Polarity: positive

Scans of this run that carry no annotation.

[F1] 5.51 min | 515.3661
strong (>30%): 513.3446
medium (5-30%): 107.0829 111.0801 188.1030 190.1594 227.0824 275.1587 277.2223 319.2143 341.1979 357.1929 371.2043 380.7030 399.2125 425.2249 433.2736 495.2981 496.2588 512.2543 512.3448 512.9774 513.2940

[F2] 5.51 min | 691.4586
strong (>30%): 184.0725 689.4412 691.4600
medium (5-30%): 101.0630 133.0831 163.0681 211.0974 215.1216 218.9811 233.1313 233.1535 240.0726 437.2305 465.2321 613.3322 649.3281 671.9680 687.8870 688.3667 688.4435 689.3904 689.9034

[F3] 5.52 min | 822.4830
strong (>30%): 526.3426 766.4564 818.4218 818.4999 818.9658 819.4949 819.9817 820.4759 820.9703 822.4737
medium (5-30%): 133.0870 147.1178 184.0718 242.1352 343.2617 622.0273 625.3713 649.8414 707.4330 733.3984 810.4095 818.5869

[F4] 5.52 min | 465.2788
strong (>30%): 465.2797
medium (5-30%): 107.0839 109.0983 127.1111 137.0842 143.0768 147.1171 149.1349 176.0826 251.1722 277.2156 313.2947 323.2613 327.1673 339.1897 343.2210 416.0500 431.3016 445.3042 447.2537 458.2780 463.2601

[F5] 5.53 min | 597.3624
strong (>30%): 595.3429 597.3570
medium (5-30%): 80.0532 99.0812 165.0898 177.1156 177.1638 199.1323 229.1405 267.1626 271.0858 293.1053 294.2309 297.1440 325.2726 337.2572 367.1827 405.2351 409.2384 411.2653 594.3322 595.8519

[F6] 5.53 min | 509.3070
strong (>30%): 509.3090
medium (5-30%): 109.1029 123.0808 133.0854 142.1021 171.1239 179.1072 217.0969 309.9115 323.2440 329.1859 335.1786 356.1509 365.1565 383.2644 388.2103 455.3494 477.1968 506.2672 506.3362 507.2931
weak (<5%): 119.0757

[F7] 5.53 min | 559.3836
strong (>30%): 557.3573 559.3824
medium (5-30%): 109.0978 121.0993 135.1160 189.1210 227.1268 239.1647 245.1328 253.1322 341.2685 355.8753 363.2220 371.2413 503.3331 523.3656 540.3251 540.8483 548.3224 556.3563 557.2952 557.8372

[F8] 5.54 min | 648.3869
strong (>30%): 645.4051 646.3614 646.4302 648.3842
medium (5-30%): 96.0873 121.1080 191.1017 209.1495 215.1232 241.1598 259.1071 259.1654 279.1094 282.1436 330.1349 351.2659 384.2202 421.2523 489.2675 628.8918 631.3426 631.9012

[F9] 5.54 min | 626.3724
strong (>30%): 623.0312
medium (5-30%): 269.9377 541.0201 623.3459 624.0330 626.3749
weak (<5%): 125.0597 133.0793 227.9224 229.9216 244.9268 245.9359 246.9214 247.9320 287.9515 290.9275 311.9471 331.9532 393.9701 559.0151 622.0237 624.3617

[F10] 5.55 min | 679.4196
strong (>30%): 679.4211
medium (5-30%): 216.1320 227.1400 280.1457 337.2358 389.1980 397.2492 483.2552 491.3130 492.3282 493.3210 675.3631 676.3871 677.3399 677.4131 677.9034
weak (<5%): 107.0856 123.1116 177.1127 422.2373 455.2049 662.4238

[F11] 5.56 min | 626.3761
strong (>30%): 623.0308 624.0292
medium (5-30%): 541.0082 622.0300 623.3402 626.3729
weak (<5%): 133.0842 227.1248 243.9377 246.9221 254.9253 259.1554 287.9385 288.9464 289.9396 333.2131 456.9923 476.9901 478.9866 487.2229 624.0967 624.3599

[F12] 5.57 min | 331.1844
strong (>30%): 81.0704 85.1001 119.0863 151.1194 154.9421 173.0970 177.1302 201.1560 211.0836 217.1223 231.1399 233.0305 237.2185 244.1277 247.1145 251.1574 262.2200 280.1341 295.2653 305.9997 313.2036 331.1801

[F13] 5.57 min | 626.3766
strong (>30%): 623.0318
medium (5-30%): 541.0066 622.0278 623.3578 624.0347 624.3511 626.3741
weak (<5%): 245.9335 254.9331 304.1718 331.9577 394.9759 415.9704 456.9885 476.9953 477.9743 478.9914 542.0140 593.3343 607.3819 623.8735 624.3978

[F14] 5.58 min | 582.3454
strong (>30%): 579.3428 580.3064 580.3556 582.3483
medium (5-30%): 89.0589 173.1452 193.0879 201.1205 203.1010 235.1365 258.1575 277.2135 311.9774 313.1461 425.7722 443.2029 495.6790 515.7238 523.2798 554.2890 563.3602 571.3326

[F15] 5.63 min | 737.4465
strong (>30%): 735.4655 735.9316 737.4368
medium (5-30%): 165.0904 177.1140 184.0773 199.1339 211.1374 293.2137 353.2173 356.7161 399.2870 410.7175 591.3524 717.3256 717.4506 733.4597 733.9242 734.4332 734.9153 734.9626 735.7310

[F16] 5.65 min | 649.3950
strong (>30%): 133.0844 646.3787 647.3827 647.4228 649.3979
medium (5-30%): 89.0629 119.0860 177.1102 199.1371 211.1441 227.1250 261.2286 303.1747 379.1805 618.5806 629.3413 630.3988 631.3959 639.3631 645.3827 646.8927 647.8792

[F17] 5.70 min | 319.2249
strong (>30%): 319.2266
medium (5-30%): 79.0550 174.0903 206.1154 227.1062 253.1947 301.2170
weak (<5%): 107.0885 117.0855 137.0940 151.1120 183.0339 191.1016 199.1108 203.1434 205.1332 243.2117 277.2177 302.1014 302.2126 317.1722 317.2876

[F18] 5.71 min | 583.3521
strong (>30%): 580.3443 581.3469 583.3560
medium (5-30%): 83.0462 133.0846 195.1373 199.1386 227.1988 307.2615 347.1759 413.7534 437.2426 545.3768 563.3614 566.3488 569.3609 581.8425
weak (<5%): 155.1086 165.1314 172.1220 245.1360 422.2790

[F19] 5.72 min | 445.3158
strong (>30%): 445.3137
medium (5-30%): 97.0980 105.0698 195.1207 220.9658 299.1649 419.1798 443.3455
weak (<5%): 109.0988 125.1294 149.1222 167.1296 173.0781 202.9526 209.0447 213.0990 253.1708 258.1635 263.2337 309.1737 379.2003 425.3280

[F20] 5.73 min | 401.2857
strong (>30%): 401.2833
medium (5-30%): 89.0572 99.0837 161.0591 182.8589 233.0606 247.0932 265.2130 289.1651 302.7567 305.2863 386.7896 399.2496 399.3047
weak (<5%): 93.0700 95.0801 125.0904 173.1319 183.1420 190.1236 248.1338 252.1368

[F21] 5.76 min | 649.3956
strong (>30%): 647.3451 649.3959
medium (5-30%): 133.0869 221.0975 245.2227 271.1487 279.2292 297.1882 307.2638 321.2410 322.2378 338.2677 550.3100 629.3959 629.9078 645.4297 646.3996 646.8846 647.8694
weak (<5%): 89.0594 233.0733 641.3715

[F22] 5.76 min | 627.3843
strong (>30%): 624.0293 625.8731 627.3813
medium (5-30%): 109.1017 133.0873 137.0950 177.1081 227.1252 243.1865 307.2634 308.2721 465.2351 468.2429 542.0076 595.3996 607.3856 607.8862 610.3929 624.3718 624.8809 625.0182 625.3796

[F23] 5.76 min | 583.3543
strong (>30%): 307.2661 583.3590
medium (5-30%): 111.0826 177.1173 263.2411 563.3520 563.8531 571.3552 580.3549 580.4128 580.8475 581.2334 581.3464 581.8438
weak (<5%): 87.0418 99.0756 135.1148 149.1314 239.0991 245.2224 281.2505 567.3439

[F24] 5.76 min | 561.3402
strong (>30%): 307.2631 561.3463
medium (5-30%): 81.0719 89.0587 93.0706 109.0978 141.1246 245.1380 259.1697 268.1847 275.1676 277.2129 308.2581 345.2050 541.3408 558.3258 558.8378 559.3326 559.3720
weak (<5%): 177.0735 189.0452 545.8083

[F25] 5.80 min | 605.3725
strong (>30%): 605.3710
medium (5-30%): 79.0509 133.0835 147.1143 177.1181 263.2368 307.2655 308.2610 506.1166 569.3262 589.3881 602.3591 602.8568 603.3526 603.3805
weak (<5%): 139.1160 245.2243 426.3471 465.2881 493.2651 585.3775 585.8721

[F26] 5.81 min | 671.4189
strong (>30%): 671.4127
medium (5-30%): 133.0869 177.1161 191.1403 207.0507 245.2278 251.0846 293.2109 307.1646 307.2711 327.2253 403.2192 635.3896 651.4149 651.9131 653.4088 667.4363 668.3850 668.9019 668.9404 669.4018 669.8745

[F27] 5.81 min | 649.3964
strong (>30%): 647.3766 649.3978
medium (5-30%): 133.0860 177.1083 233.0692 245.1384 263.0784 275.1985 292.1617 293.2137 307.2606 308.2662 311.2606 352.2939 598.3744 646.3295 646.3876 646.4375 646.8267 646.8776 647.3282 647.4396

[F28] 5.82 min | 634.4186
strong (>30%): 154.0855 454.3497 455.3524 631.3701 632.3834
medium (5-30%): 142.0835 171.1306 172.1000 177.1111 183.1324 199.0982 216.1309 231.1042 233.0680 246.1394 251.0909 353.2274 456.3589 472.3609 569.3223 617.4277 631.8676

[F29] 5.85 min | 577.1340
strong (>30%): 577.1362
medium (5-30%): 89.0597 133.0894 149.0247 183.1090 193.0490 219.0540 279.2373 307.2666 313.2681 314.2736 334.1989 385.0933 491.8020 559.3242 573.3400 573.8331 574.3449 574.3999 574.6496 575.3194 575.3657

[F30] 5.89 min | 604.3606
strong (>30%): 323.2617 425.3422 601.3787 602.3711 604.3666
medium (5-30%): 89.0598 125.0974 133.0838 177.1113 221.1355 242.1453 277.2121 279.2285 279.9875 293.2083 311.2610 371.2502 426.3407 513.2824 593.8910 601.8489 601.8829

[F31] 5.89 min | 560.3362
strong (>30%): 80.0541 123.1154 133.0854 161.0958 177.1080 189.1062 227.1354 245.2294 277.2181 279.2369 307.2587 308.2806 317.2073 345.1988 404.1913 523.3548 549.3434 557.3704 557.8337 557.9841 558.3242 558.3663

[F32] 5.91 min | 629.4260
strong (>30%): 626.3765 629.4236
medium (5-30%): 89.0610 133.0844 307.2567 323.2504 369.1966 626.8706 627.3969
weak (<5%): 97.1011 123.0417 135.1133 150.1419 259.1647 280.2346 351.1918 352.1189 613.3654 617.8936 618.8969 626.5128 627.8794

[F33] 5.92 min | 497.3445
strong (>30%): 497.3437
medium (5-30%): 184.0718 494.2983 495.3314
weak (<5%): 109.1007 124.9930 133.0852 153.1247 177.1065 183.1051 293.2105 294.2146 307.2629 319.2268 424.3619 427.9172 441.3808 446.2720 479.3342 480.3556 494.7918 495.8061

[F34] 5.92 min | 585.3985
strong (>30%): 582.3497 585.3967
medium (5-30%): 177.1106 582.8499 583.3659 583.8526
weak (<5%): 89.0581 131.0677 133.0829 134.0947 171.1006 181.1224 237.1135 289.1083 308.2675 317.2166 323.2569 337.2460 429.1942 436.2816 551.3669 580.9856

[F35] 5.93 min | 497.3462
strong (>30%): 184.0720 497.3454
medium (5-30%): 307.2653 494.2984 494.7972 495.3330
weak (<5%): 86.0973 121.1025 123.1154 175.0401 177.1099 227.1274 237.1556 267.1204 275.1738 279.2350 323.2656 345.2374 430.3302 445.3149 446.7820 494.8673

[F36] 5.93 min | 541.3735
strong (>30%): 541.3721
medium (5-30%): 133.0862 323.2570 538.3265 538.8255 539.3296 539.8113
weak (<5%): 75.0428 97.1019 99.0951 139.1130 153.1316 153.1672 177.1053 199.1327 249.0927 275.2015 307.1891 307.2695 319.1769 536.2812 539.3997

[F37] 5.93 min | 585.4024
strong (>30%): 582.3508 585.3971
medium (5-30%): 323.2645 582.8466 583.3536 583.8578
weak (<5%): 106.0675 127.0355 131.0828 133.0848 156.1049 178.1130 189.1227 193.1270 210.1507 227.1987 307.2649 309.1873 364.1954 409.2698 542.2762 583.2619

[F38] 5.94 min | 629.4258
strong (>30%): 626.3780 626.8757 629.4238
medium (5-30%): 133.0848 177.1146 204.0801 323.2619 335.2146 351.1897 387.2336 626.4500 627.3831 627.8901
weak (<5%): 147.1206 279.2268 307.2491 353.2397 450.2786 461.2472 575.3448 614.3990 619.8529

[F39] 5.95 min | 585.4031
strong (>30%): 582.3497 582.8471 583.3510 585.3956
medium (5-30%): 89.0579 215.1282 323.2548 583.8495
weak (<5%): 131.0722 143.1045 227.1937 245.2278 263.2409 274.1511 307.2602 351.2444 399.2431 565.2850 569.4070 571.3680 582.9025 583.4404

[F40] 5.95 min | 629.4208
strong (>30%): 626.3735 629.4233
medium (5-30%): 323.2578 351.1877 369.2065 626.8766 627.3736 627.8756
weak (<5%): 175.1849 230.1734 246.1097 259.1499 283.1543 293.1372 307.2563 317.2129 469.3371 603.4110 613.3708 614.4091 622.0223 627.2760

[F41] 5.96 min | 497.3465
strong (>30%): 184.0753 497.3463
medium (5-30%): 494.2986 494.8004 495.2866 495.7895
weak (<5%): 97.0629 99.0444 124.9966 127.1104 183.1389 185.0787 227.1986 253.0997 256.1172 307.2603 322.2504 323.2557 324.2582 443.3116 477.3177 494.3580

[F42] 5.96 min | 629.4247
strong (>30%): 626.3771 629.4238
medium (5-30%): 133.0882 177.1118 215.1294 227.1380 307.2610 323.2480 573.3976 611.3377 626.8757 626.9214 627.3846 627.8445 627.8762
weak (<5%): 97.1024 277.0968 325.2682 337.2060 360.1776 497.2981 544.8337

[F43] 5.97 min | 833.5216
strong (>30%): 833.5191
medium (5-30%): 147.0041 152.0760 227.2072 234.1043 251.0867 307.2802 324.3052 339.2548 437.3419 502.2938 574.9343 659.3864 737.5070 745.9500 818.4958 829.5186 830.4319 830.4950 831.5112 831.9749 832.0093

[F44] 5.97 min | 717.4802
strong (>30%): 717.4738
medium (5-30%): 133.0855 309.2831 351.1838 713.4680 714.4331 714.4771 714.9285 715.4206 715.4621 715.9297
weak (<5%): 199.1289 275.1982 301.1585 337.2071 339.2554 389.2671 535.3132 540.3353 696.4406 699.4298 700.9116

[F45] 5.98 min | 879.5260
strong (>30%): 877.5466 879.5289
medium (5-30%): 133.0849 175.1098 184.0698 209.1192 239.1653 265.1429 301.1610 416.9166 557.4141 620.3372 703.9286 782.5271 860.5321 875.4919 875.5966 876.5779 877.0377 877.4513 877.6285 878.0222

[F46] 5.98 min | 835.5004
strong (>30%): 833.5203 835.5031
medium (5-30%): 213.1068 215.1269 277.2166 310.3299 442.6824 719.4688 737.4922 831.4821 831.5453 832.0170 832.5225 832.5823
weak (<5%): 321.2363 413.2635 505.2872 592.3727 639.3713 652.3602 709.3814 832.4894

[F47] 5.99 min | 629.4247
strong (>30%): 629.4224
medium (5-30%): 307.2629 626.3761 626.8745 627.3781 627.4299
weak (<5%): 89.0596 101.0579 184.0753 199.1282 215.1252 227.2012 279.2298 301.1810 317.2120 331.1839 333.2145 369.1898 578.3580 601.3529 613.4171 627.8569

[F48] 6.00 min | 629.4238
strong (>30%): 629.4224
medium (5-30%): 626.3760 626.8801 627.3846
weak (<5%): 89.0608 171.1071 173.1267 183.1484 199.1281 215.1247 303.1833 304.2319 307.2613 317.2206 323.2783 325.2746 333.2111 429.1982 603.6147 611.4100 618.3539 627.8508

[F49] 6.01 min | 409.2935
strong (>30%): 409.2936
medium (5-30%): 81.0708 96.0833 99.0832 109.0991 133.1036 157.1082 163.0745 227.1513 255.1714 271.0724 307.2676 323.1519 339.2309 354.1586 369.2086 384.1533 393.3535 394.2059 407.1782 407.2849 407.3271

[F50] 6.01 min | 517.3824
strong (>30%): 515.3677 517.3819
medium (5-30%): 89.0619 104.1057 119.0901 131.0730 133.0882 139.1082 141.1282 145.0968 177.1154 184.0811 227.2014 245.1341 252.1330 254.1505 311.2577 397.7255 403.2527 426.7076 438.3666 514.3407

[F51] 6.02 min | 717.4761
strong (>30%): 717.4758
medium (5-30%): 714.4517 715.4400
weak (<5%): 133.0849 173.1168 184.0748 199.1315 215.1274 245.1418 307.2679 308.2645 335.2111 335.2498 351.1883 351.2246 425.2379 697.4259 698.3875 713.4156 713.4493 715.3545 715.9302

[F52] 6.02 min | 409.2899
strong (>30%): 409.2923
medium (5-30%): 95.0796 99.1187 121.1025 145.0693 159.1163 183.0380 193.1587 207.0468 227.1973 246.1001 261.1178 262.1321 275.1906 307.2353 307.2666 312.1465 391.2854 407.2357 407.2734
weak (<5%): 204.9992 233.0667

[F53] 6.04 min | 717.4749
strong (>30%): 717.4734
medium (5-30%): 714.4432 715.4087 715.4445
weak (<5%): 133.0877 177.1122 183.1377 187.1044 215.1272 227.1284 242.2854 259.1708 269.1993 307.2599 308.2720 386.2880 437.2390 543.3409 621.8896 679.5122 708.9084 714.3947

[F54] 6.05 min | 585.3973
strong (>30%): 585.3965
medium (5-30%): 582.3430
weak (<5%): 102.0686 133.0861 171.0943 215.1149 259.1003 277.1385 299.1334 307.2632 308.2703 309.2742 382.6815 508.2982 528.2828 567.3629 567.4028 575.0248 582.8478 583.2662 583.3556 583.8572

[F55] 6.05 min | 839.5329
strong (>30%): 839.5354
medium (5-30%): 227.1992 836.5237
weak (<5%): 175.0954 184.0726 215.1275 228.2065 253.1553 307.2624 335.2192 639.3647 746.9165 768.4935 820.9352 835.5025 835.5504 835.9867 836.4331 837.4916 837.5500 837.6035 837.9663

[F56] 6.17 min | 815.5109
strong (>30%): 815.5117
medium (5-30%): 729.4034 811.5609 812.5038 813.4983
weak (<5%): 125.0945 177.1165 215.1305 319.2344 410.2352 452.5353 515.3745 645.2961 713.3908 795.5460 811.4911 811.9760 812.5622 812.9254 813.0004 813.5563 813.9756

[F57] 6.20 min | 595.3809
strong (>30%): 595.3804
weak (<5%): 133.0864 163.0823 171.0672 214.1271 215.1257 231.1761 232.0934 243.1249 279.1902 307.2397 307.2655 323.2532 325.2748 327.1628 412.3677 509.2728 509.8163 510.2749 592.3674 592.4410 593.3588

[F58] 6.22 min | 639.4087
strong (>30%): 639.4086
medium (5-30%): 184.0719
weak (<5%): 133.0843 199.0981 199.1307 208.1196 215.1309 233.0699 245.2189 271.1517 307.2584 308.2689 309.2879 323.2553 325.2747 493.3216 500.2968 553.3040 605.8708 636.3666 637.3685 637.4094

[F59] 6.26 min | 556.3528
strong (>30%): 556.3513
medium (5-30%): 89.0588 133.0871 177.1113 545.3566 553.3492 553.8606 554.3401 554.3726
weak (<5%): 87.0462 99.1145 124.0778 155.0985 188.1062 221.1417 222.1413 289.1638 338.2426 461.2742 545.8713 546.3259 553.4277

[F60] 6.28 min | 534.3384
strong (>30%): 534.3383
medium (5-30%): 89.0598 133.0866 177.1141 531.3734 531.8587 532.3666
weak (<5%): 85.1021 144.0778 145.0499 155.0993 166.0892 188.0987 205.0707 210.1129 221.1360 294.2065 323.2573 439.2505 523.3518 523.8441 532.8312

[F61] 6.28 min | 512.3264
strong (>30%): 512.3259
medium (5-30%): 89.0609 133.0862 177.1122 509.3189 509.8188 510.3224
weak (<5%): 93.0718 99.1158 144.0767 155.0968 166.0912 188.1020 199.1246 221.1391 227.1256 243.1499 327.2005 417.2398 501.3365 501.8357 502.3307

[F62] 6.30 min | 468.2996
strong (>30%): 468.2987
medium (5-30%): 89.0591 133.0850 155.0976 177.1108 465.2944 465.7908
weak (<5%): 85.1033 124.0813 164.1050 166.0894 169.1928 188.1039 199.1250 210.1172 221.1403 233.0708 254.1448 283.1752 373.2208 457.3061 466.2998

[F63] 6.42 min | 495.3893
strong (>30%): 89.0599 133.0854 177.1110 257.2465 327.1998 495.3910
medium (5-30%): 85.1017 99.1164 113.1321 117.0916 155.0984 169.1940 184.0719 213.2231 221.1375 283.1740 295.2283 301.2762 328.2025 407.3412 457.3672 492.2968
